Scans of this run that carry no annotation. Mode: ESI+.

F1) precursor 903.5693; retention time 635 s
[503.240, 12], [521.256, 8], [537.247, 17], [538.255, 39], [539.256, 13], [565.244, 34], [566.250, 13], [567.242, 5], [581.275, 10], [582.277, 6], [607.257, 18], [608.264, 6], [624.259, 9], [625.265, 100], [626.269, 42], [627.275, 9], [885.561, 29], [886.559, 15], [887.560, 7], [903.568, 96]

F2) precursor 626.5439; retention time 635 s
[84.994, 3], [99.011, 6], [309.204, 4], [311.209, 3], [355.062, 3], [367.217, 2], [369.233, 6], [371.245, 4], [541.002, 5], [559.017, 3], [559.464, 3], [560.499, 55], [561.502, 19], [565.458, 7], [623.032, 23], [623.458, 8], [624.036, 10], [624.512, 10], [626.548, 100]

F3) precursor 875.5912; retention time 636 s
[259.078, 2], [277.089, 3], [295.111, 2], [305.090, 7], [323.101, 18], [324.110, 3], [379.169, 4], [700.477, 3], [806.611, 19], [807.619, 12], [808.620, 4], [812.596, 7], [815.571, 12], [816.571, 5], [871.642, 3], [872.625, 52], [873.625, 35], [875.593, 100]

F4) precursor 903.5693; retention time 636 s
[503.238, 12], [504.242, 6], [521.255, 13], [537.248, 29], [538.254, 42], [539.258, 12], [565.244, 42], [566.250, 20], [581.277, 10], [582.273, 5], [606.244, 8], [607.251, 26], [608.252, 11], [624.257, 13], [625.266, 100], [626.268, 48], [627.277, 11], [799.554, 4], [885.561, 32], [886.566, 19], [887.561, 7], [903.571, 92]

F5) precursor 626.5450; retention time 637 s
[84.992, 3], [90.944, 2], [99.012, 6], [297.194, 2], [300.213, 2], [311.209, 3], [327.223, 2], [341.199, 2], [343.214, 2], [368.242, 2], [369.232, 4], [370.232, 2], [371.246, 4], [541.012, 4], [559.033, 2], [559.470, 3], [560.495, 8], [563.453, 2], [565.447, 4], [566.453, 2], [567.469, 3], [623.032, 26], [623.383, 2], [623.463, 6], [624.039, 12], [624.515, 8], [625.029, 2], [626.548, 100]

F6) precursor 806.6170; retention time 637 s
[216.904, 2], [226.933, 6], [229.176, 2], [234.109, 2], [327.228, 2], [334.119, 2], [336.142, 2], [340.219, 3], [357.192, 3], [377.296, 2], [495.272, 2], [505.394, 2], [553.423, 3], [614.567, 2], [641.537, 2], [674.504, 2], [677.456, 3], [678.478, 2], [738.576, 2], [739.583, 4], [753.472, 2], [789.604, 4], [803.509, 2], [803.594, 7], [804.555, 2], [804.692, 2], [806.616, 100]

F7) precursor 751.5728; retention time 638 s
[109.068, 1], [253.065, 1], [325.198, 1], [327.219, 1], [347.184, 1], [363.173, 1], [383.351, 1], [469.311, 3], [470.309, 1], [497.360, 1], [555.399, 1], [556.397, 1], [581.456, 1], [616.526, 1], [617.506, 1], [680.534, 1], [681.527, 1], [683.515, 1], [748.573, 1], [749.554, 2], [751.572, 100]

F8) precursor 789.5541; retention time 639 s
[207.080, 2], [226.933, 1], [233.060, 2], [235.077, 2], [261.057, 1], [279.070, 8], [280.077, 2], [297.086, 4], [353.150, 1], [505.275, 2], [506.271, 1], [565.294, 2], [617.404, 3], [674.464, 2], [675.476, 1], [677.430, 7], [678.428, 3], [729.531, 8], [730.529, 2], [731.546, 2], [786.052, 2], [786.591, 22], [787.590, 12], [789.552, 100]

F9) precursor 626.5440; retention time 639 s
[84.993, 2], [99.011, 5], [134.070, 2], [297.200, 2], [300.222, 2], [309.202, 1], [311.212, 4], [367.217, 2], [369.232, 3], [370.244, 2], [371.250, 1], [393.971, 2], [414.979, 2], [476.981, 1], [540.995, 2], [542.010, 1], [559.015, 2], [559.466, 4], [560.490, 2], [565.464, 4], [567.474, 2], [622.015, 2], [623.031, 22], [623.470, 9], [624.032, 10], [624.386, 2], [624.513, 8], [626.547, 100]

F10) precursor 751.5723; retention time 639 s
[469.309, 3], [470.310, 1], [709.532, 1], [751.572, 100]

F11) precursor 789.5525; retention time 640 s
[207.080, 3], [217.066, 1], [233.063, 1], [235.078, 1], [251.075, 1], [261.058, 1], [279.072, 10], [280.075, 2], [297.082, 5], [298.087, 1], [353.146, 1], [505.277, 1], [565.302, 1], [617.404, 4], [618.406, 2], [619.410, 1], [673.475, 1], [674.464, 1], [677.429, 5], [678.429, 2], [679.435, 1], [729.530, 8], [730.535, 5], [731.539, 1], [786.062, 1], [786.589, 16], [787.590, 10], [789.553, 100]

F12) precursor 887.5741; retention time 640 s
[531.236, 8], [532.237, 4], [548.244, 5], [549.248, 9], [559.233, 8], [591.260, 100], [592.262, 36], [593.267, 12], [608.260, 20], [609.271, 62], [610.272, 20], [611.277, 5], [869.564, 9], [870.560, 5], [884.630, 16], [885.638, 10], [887.572, 38]

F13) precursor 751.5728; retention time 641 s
[469.311, 3], [470.313, 1], [751.573, 100]

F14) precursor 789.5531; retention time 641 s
[207.081, 3], [208.086, 1], [217.065, 2], [233.062, 1], [235.077, 2], [251.074, 2], [261.058, 2], [279.071, 13], [280.077, 2], [297.084, 7], [298.086, 2], [353.150, 2], [505.278, 1], [617.402, 5], [618.406, 2], [619.403, 1], [673.471, 1], [674.458, 2], [675.467, 1], [677.425, 4], [678.424, 1], [729.531, 12], [730.534, 6], [731.531, 2], [732.552, 1], [786.588, 14], [787.591, 9], [789.553, 100]

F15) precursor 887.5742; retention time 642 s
[374.154, 7], [531.237, 17], [548.230, 4], [549.252, 13], [559.234, 9], [591.260, 100], [592.262, 46], [593.264, 10], [608.265, 17], [609.268, 46], [610.274, 14], [825.608, 5], [869.558, 12], [870.567, 4], [884.628, 60], [885.633, 44], [887.571, 20]

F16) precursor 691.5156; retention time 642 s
[374.294, 10], [438.295, 18], [439.302, 4], [465.231, 3], [467.256, 3], [577.368, 23], [578.368, 9], [579.386, 11], [580.392, 4], [630.545, 18], [631.547, 6], [688.559, 6], [689.497, 75], [691.514, 100]

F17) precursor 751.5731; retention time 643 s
[389.292, 1], [411.267, 1], [469.308, 3], [470.316, 1], [597.457, 1], [667.528, 1], [685.535, 1], [709.519, 1], [748.559, 1], [748.611, 1], [749.551, 1], [749.603, 1], [751.573, 100]

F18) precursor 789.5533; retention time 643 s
[207.081, 3], [215.049, 1], [217.067, 1], [233.062, 2], [235.077, 1], [251.075, 1], [261.060, 2], [262.067, 1], [279.072, 13], [280.077, 1], [297.084, 10], [298.086, 2], [353.149, 2], [505.277, 2], [565.294, 1], [617.402, 5], [618.408, 2], [673.473, 1], [674.462, 1], [675.471, 1], [677.426, 6], [678.438, 2], [729.532, 9], [730.536, 5], [731.531, 2], [786.590, 14], [787.590, 9], [789.553, 100]

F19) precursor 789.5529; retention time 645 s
[205.065, 2], [207.082, 1], [233.063, 7], [235.076, 2], [251.075, 4], [261.059, 5], [269.085, 1], [279.072, 26], [280.076, 4], [289.129, 2], [297.083, 16], [298.087, 3], [353.150, 4], [505.272, 1], [563.470, 1], [617.406, 4], [618.406, 1], [677.426, 5], [678.428, 1], [729.532, 12], [730.532, 5], [731.537, 1], [786.589, 10], [787.587, 8], [789.553, 100]

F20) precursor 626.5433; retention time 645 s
[84.994, 6], [90.943, 1], [99.010, 5], [108.050, 2], [123.086, 1], [271.245, 2], [297.195, 3], [299.043, 1], [311.213, 3], [323.187, 1], [326.289, 1], [367.271, 7], [368.281, 2], [369.231, 3], [371.247, 2], [373.266, 1], [541.008, 4], [557.452, 2], [559.471, 4], [565.453, 2], [567.470, 1], [623.034, 14], [623.462, 2], [623.520, 8], [624.041, 4], [624.522, 12], [625.031, 1], [626.547, 100]

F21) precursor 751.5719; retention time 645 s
[104.073, 2], [147.095, 2], [261.244, 2], [295.148, 2], [389.293, 6], [447.297, 3], [451.243, 2], [513.422, 4], [514.430, 2], [515.417, 3], [516.407, 3], [587.464, 4], [613.493, 2], [617.503, 3], [667.529, 3], [682.533, 3], [685.539, 3], [686.542, 3], [691.485, 2], [692.493, 2], [693.489, 2], [748.559, 5], [749.494, 3], [749.564, 5], [751.574, 100]

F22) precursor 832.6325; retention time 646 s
[226.930, 1], [404.340, 1], [438.278, 1], [448.293, 1], [513.424, 2], [514.428, 1], [523.233, 1], [541.237, 1], [559.474, 1], [631.467, 1], [663.486, 1], [719.469, 1], [720.475, 2], [829.641, 3], [829.745, 1], [830.618, 7], [832.631, 100]

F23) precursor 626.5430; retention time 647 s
[84.993, 8], [99.010, 3], [135.087, 1], [144.073, 2], [191.154, 1], [195.154, 2], [197.108, 1], [209.167, 1], [223.046, 2], [239.220, 1], [253.181, 2], [297.190, 2], [311.210, 6], [356.063, 1], [367.273, 10], [368.275, 5], [369.232, 5], [371.249, 2], [373.262, 2], [541.000, 2], [565.455, 2], [567.461, 2], [623.031, 14], [623.516, 19], [624.035, 4], [624.521, 19], [625.037, 1], [626.543, 100]

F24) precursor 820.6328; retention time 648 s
[753.553, 1], [754.557, 1], [817.610, 1], [818.601, 1], [820.632, 100]

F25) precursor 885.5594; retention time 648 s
[531.251, 1], [547.234, 9], [548.237, 4], [549.238, 3], [559.237, 2], [589.237, 2], [590.246, 2], [591.260, 14], [592.262, 6], [593.277, 3], [606.242, 5], [607.256, 33], [608.262, 20], [609.265, 12], [610.272, 5], [820.630, 33], [821.635, 14], [822.640, 4], [842.628, 2], [869.579, 2], [882.651, 1], [883.648, 2], [883.749, 1], [885.559, 100]

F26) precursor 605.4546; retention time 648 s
[149.110, 3], [167.034, 4], [221.068, 4], [224.109, 4], [239.080, 9], [266.984, 8], [281.038, 4], [284.995, 13], [299.048, 10], [303.159, 4], [321.174, 9], [323.187, 3], [327.215, 11], [331.158, 5], [337.261, 7], [339.186, 3], [348.281, 10], [349.281, 3], [350.230, 3], [355.059, 26], [373.066, 3], [400.974, 4], [415.032, 3], [543.476, 4], [602.538, 3], [603.415, 7], [603.496, 16], [605.455, 100]

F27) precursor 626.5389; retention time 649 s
[84.994, 12], [99.010, 2], [109.068, 3], [121.070, 1], [123.088, 2], [144.076, 4], [209.170, 4], [239.221, 3], [266.266, 1], [271.245, 2], [297.193, 7], [309.205, 2], [311.208, 8], [312.212, 2], [339.238, 2], [367.270, 5], [368.278, 2], [369.230, 4], [478.986, 2], [541.012, 2], [559.477, 2], [562.519, 3], [565.458, 2], [623.032, 11], [623.517, 11], [624.037, 4], [624.521, 19], [626.541, 100]

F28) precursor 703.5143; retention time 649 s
[286.130, 2], [304.142, 1], [322.153, 2], [350.146, 1], [434.282, 2], [435.284, 1], [462.279, 1], [479.259, 5], [480.263, 1], [591.386, 17], [592.391, 7], [593.389, 1], [700.552, 1], [701.544, 1], [703.514, 100]

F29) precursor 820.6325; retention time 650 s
[104.074, 1], [348.133, 1], [496.316, 1], [557.416, 1], [753.558, 1], [817.608, 2], [818.630, 1], [818.716, 1], [820.633, 100]

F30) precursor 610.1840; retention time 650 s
[73.009, 7], [147.038, 5], [149.018, 13], [167.031, 10], [221.066, 17], [222.066, 4], [239.077, 32], [240.079, 7], [266.983, 12], [267.984, 4], [281.038, 16], [284.995, 30], [285.996, 9], [286.992, 5], [299.049, 33], [300.048, 10], [301.047, 5], [344.967, 7], [355.060, 100], [356.060, 34], [357.058, 17], [400.976, 9], [415.028, 9], [418.988, 12], [489.051, 4]

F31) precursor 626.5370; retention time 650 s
[84.993, 8], [99.011, 4], [109.066, 1], [135.089, 1], [189.141, 1], [195.154, 3], [209.167, 2], [257.236, 1], [271.249, 2], [297.190, 5], [299.045, 1], [309.208, 2], [311.210, 7], [367.275, 1], [478.987, 1], [541.005, 1], [555.433, 1], [559.469, 2], [562.515, 14], [563.519, 2], [565.455, 2], [567.474, 2], [623.031, 14], [623.516, 6], [624.029, 5], [624.463, 2], [624.519, 10], [626.541, 100]

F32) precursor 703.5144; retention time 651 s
[322.152, 1], [461.250, 1], [479.257, 4], [480.261, 1], [591.386, 16], [592.388, 6], [593.391, 1], [703.514, 100]

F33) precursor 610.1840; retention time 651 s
[73.009, 7], [147.039, 7], [149.018, 14], [167.032, 14], [221.065, 23], [222.067, 4], [239.077, 38], [240.078, 8], [266.984, 12], [281.036, 14], [282.037, 4], [284.995, 36], [285.996, 11], [286.993, 5], [299.049, 41], [300.048, 11], [301.046, 5], [344.965, 7], [355.059, 100], [356.060, 36], [357.057, 22], [373.072, 4], [400.977, 11], [401.977, 4], [415.030, 10], [418.989, 12], [419.988, 6], [489.048, 5]

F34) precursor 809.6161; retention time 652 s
[527.353, 1], [806.629, 1], [807.623, 1], [809.615, 100]

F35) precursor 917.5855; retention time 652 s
[551.262, 100], [552.268, 62], [553.276, 14], [579.254, 4], [607.253, 8], [638.274, 6], [639.281, 42], [640.290, 25], [641.285, 6], [830.570, 13], [831.587, 8], [917.586, 53]

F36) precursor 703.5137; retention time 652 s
[286.129, 1], [322.153, 1], [350.149, 1], [367.125, 1], [479.257, 5], [480.263, 1], [591.385, 16], [592.390, 6], [593.390, 1], [701.567, 1], [703.514, 100]

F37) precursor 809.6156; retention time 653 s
[527.352, 1], [528.360, 1], [555.221, 1], [806.616, 1], [809.615, 100]

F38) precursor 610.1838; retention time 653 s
[73.009, 12], [147.039, 6], [149.018, 11], [167.030, 11], [221.065, 21], [222.068, 6], [225.023, 5], [239.078, 28], [240.076, 8], [266.984, 10], [267.983, 6], [281.035, 17], [284.995, 32], [285.996, 10], [286.991, 5], [299.049, 28], [300.049, 10], [344.968, 9], [352.251, 7], [355.060, 100], [356.060, 38], [357.058, 17], [400.976, 14], [415.028, 12], [418.986, 13], [419.985, 6], [608.492, 11], [608.674, 14]

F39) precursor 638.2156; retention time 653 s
[81.033, 21], [84.993, 100], [95.052, 21], [97.030, 28], [107.052, 18], [109.068, 50], [151.119, 17], [158.940, 17], [177.146, 19], [205.177, 29], [226.934, 17], [239.221, 17], [255.011, 33], [295.174, 29], [297.190, 20], [381.289, 35], [574.505, 19], [635.455, 37], [635.495, 63], [636.456, 28], [636.511, 64], [636.706, 24]

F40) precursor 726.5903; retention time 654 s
[163.053, 8], [170.009, 5], [181.027, 43], [191.047, 5], [207.043, 11], [209.059, 17], [216.904, 6], [225.055, 6], [235.043, 13], [253.055, 100], [254.055, 10], [271.067, 10], [309.123, 12], [311.209, 5], [325.206, 5], [327.130, 12], [341.189, 5], [411.191, 6], [443.347, 5], [531.392, 5], [587.519, 7], [663.500, 5], [669.551, 12], [685.436, 30], [686.444, 19], [711.551, 5], [723.563, 33], [724.561, 34]

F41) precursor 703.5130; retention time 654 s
[416.254, 4], [479.256, 4], [480.259, 1], [591.386, 19], [592.386, 6], [593.390, 1], [700.528, 1], [701.512, 2], [701.566, 3], [703.514, 100]

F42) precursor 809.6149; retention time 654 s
[226.930, 1], [527.351, 2], [555.221, 1], [583.254, 2], [806.614, 1], [806.684, 1], [807.562, 1], [807.609, 1], [809.615, 100]

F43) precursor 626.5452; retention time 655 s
[84.993, 3], [99.010, 8], [135.087, 2], [267.192, 1], [297.194, 2], [299.186, 1], [300.185, 1], [300.218, 3], [300.311, 1], [301.201, 2], [309.211, 3], [310.209, 1], [311.210, 2], [367.270, 1], [370.283, 3], [540.003, 1], [541.004, 2], [555.430, 3], [556.435, 2], [559.465, 1], [565.459, 2], [567.466, 2], [623.033, 16], [623.467, 4], [623.519, 2], [624.031, 5], [624.519, 5], [626.546, 100]

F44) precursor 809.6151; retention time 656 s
[90.941, 1], [158.939, 1], [226.940, 1], [253.059, 1], [273.170, 1], [506.470, 1], [527.352, 1], [555.221, 3], [583.247, 4], [584.255, 2], [585.253, 1], [670.554, 1], [738.564, 1], [767.617, 1], [806.617, 2], [806.714, 1], [807.524, 1], [807.604, 3], [809.616, 100]

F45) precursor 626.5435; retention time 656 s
[84.994, 3], [99.010, 6], [144.075, 2], [158.940, 1], [223.050, 2], [226.929, 1], [299.185, 2], [300.219, 1], [301.198, 1], [309.208, 2], [311.208, 3], [312.211, 2], [327.217, 1], [355.065, 1], [369.227, 1], [541.001, 3], [555.431, 3], [556.434, 2], [559.017, 2], [562.505, 3], [566.443, 2], [567.472, 1], [623.033, 17], [623.500, 2], [624.033, 5], [624.296, 2], [624.523, 4], [626.548, 100]

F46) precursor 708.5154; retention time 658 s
[439.198, 14], [440.201, 5], [495.262, 77], [496.267, 24], [497.268, 6], [551.327, 100], [552.332, 33], [553.335, 8], [607.392, 96], [608.396, 47], [609.398, 10], [663.456, 81], [664.459, 39], [665.461, 9]

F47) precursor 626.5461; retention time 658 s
[95.052, 1], [97.066, 1], [99.012, 5], [144.077, 3], [226.935, 1], [283.204, 1], [297.191, 1], [299.061, 2], [300.220, 3], [311.210, 3], [312.213, 2], [314.202, 1], [345.241, 1], [352.933, 1], [478.994, 2], [541.014, 2], [559.026, 2], [560.028, 1], [561.478, 1], [562.499, 2], [569.457, 1], [623.034, 11], [623.499, 2], [624.040, 3], [624.518, 4], [624.615, 2], [625.025, 2], [626.549, 100]

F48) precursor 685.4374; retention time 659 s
[685.437, 100]

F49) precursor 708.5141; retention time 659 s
[439.199, 15], [495.262, 77], [496.266, 29], [497.269, 4], [551.327, 100], [552.330, 39], [553.332, 6], [607.391, 95], [608.395, 40], [609.398, 8], [663.454, 72], [664.458, 38], [665.462, 7]

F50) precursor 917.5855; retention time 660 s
[503.241, 8], [521.252, 6], [547.230, 4], [552.270, 13], [553.274, 5], [565.244, 19], [566.249, 5], [579.258, 44], [580.264, 23], [581.269, 5], [606.249, 6], [607.256, 32], [608.260, 9], [638.278, 4], [639.281, 77], [640.286, 30], [641.286, 8], [643.276, 4], [685.434, 4], [799.555, 8], [800.557, 5], [858.566, 5], [885.556, 37], [886.560, 24], [887.560, 8], [917.584, 100]

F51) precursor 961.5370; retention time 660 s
[226.935, 8], [295.141, 5], [327.217, 4], [535.194, 8], [579.220, 44], [580.225, 25], [581.220, 14], [623.213, 100], [624.212, 66], [625.214, 21], [626.220, 6], [651.206, 56], [652.212, 35], [653.205, 11], [654.206, 11], [679.239, 6], [682.223, 85], [683.232, 54], [683.313, 4], [684.231, 23], [685.212, 7], [685.442, 4], [686.438, 4], [961.539, 9]

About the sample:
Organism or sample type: Sarcophyton trocheliophorum
MS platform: maXis
Study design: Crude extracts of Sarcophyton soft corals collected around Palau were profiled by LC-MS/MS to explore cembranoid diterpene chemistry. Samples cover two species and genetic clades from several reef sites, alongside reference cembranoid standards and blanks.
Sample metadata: latitude and longitude as deposited: 7.70 N, 134.56 E; method: C18 reverse phase, ESI positive, maXis; extract: dichloromethane-methanol (1:1); material: soft coral crude extract
Title: Sarcophyton coral samples from Palau
MassIVE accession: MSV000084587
